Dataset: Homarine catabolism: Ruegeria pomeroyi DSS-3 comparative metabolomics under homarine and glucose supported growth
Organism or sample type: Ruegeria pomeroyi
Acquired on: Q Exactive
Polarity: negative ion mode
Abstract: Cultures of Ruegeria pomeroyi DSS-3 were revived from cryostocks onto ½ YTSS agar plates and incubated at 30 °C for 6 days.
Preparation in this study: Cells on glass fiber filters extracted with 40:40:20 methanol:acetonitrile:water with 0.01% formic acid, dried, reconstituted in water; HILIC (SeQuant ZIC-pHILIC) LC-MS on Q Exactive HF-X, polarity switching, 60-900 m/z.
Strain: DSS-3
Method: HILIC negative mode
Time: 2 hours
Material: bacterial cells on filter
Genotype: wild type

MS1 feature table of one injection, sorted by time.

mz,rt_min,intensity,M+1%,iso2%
135.066,18.89,5.1e4,-,-
121.059,18.89,3.8e4,-,-
115.050,18.89,3.6e4,-,-
61.026,18.90,5.2e4,-,-
112.014,18.90,4.9e4,-,-
94.040,18.90,3.9e4,-,-
138.987,18.90,3.5e4,-,-
162.078,18.92,5.0e4,-,-
115.006,18.93,4.5e4,-,-
71.013,18.93,4.5e4,-,-
226.812,18.95,4.4e4,-,-
203.057,18.95,3.8e4,-,-
126.019,18.95,3.6e4,-,-
99.055,18.95,3.4e4,-,-
164.046,18.97,1.0e5,-,-
117.091,18.97,3.6e4,-,-
82.040,18.98,3.0e5,-,-
86.023,18.98,3.0e5,-,-
66.008,18.98,2.5e5,-,-
138.066,18.98,1.8e5,-,-
152.046,18.98,1.5e5,-,-
198.954,18.98,1.3e5,-,-
76.987,18.98,1.1e5,-,-
96.008,18.98,1.0e5,-,-
166.061,18.98,1.0e5,-,-
94.003,18.98,9.3e4,-,-
84.019,18.98,8.6e4,-,-
137.046,18.98,8.0e4,-,-
180.077,18.98,6.2e4,-,-
141.029,18.98,5.7e4,-,-
158.046,18.98,5.6e4,-,-
149.054,18.98,4.8e4,-,-
135.019,18.98,4.1e4,-,-
199.062,18.98,3.9e4,-,-
141.066,18.98,3.8e4,-,-
255.100,18.98,3.5e4,-,-
61.017,19.00,8.5e4,-,-
137.054,19.00,4.6e4,-,-
79.029,19.00,4.5e4,-,-
61.017,19.01,1.3e5,-,-
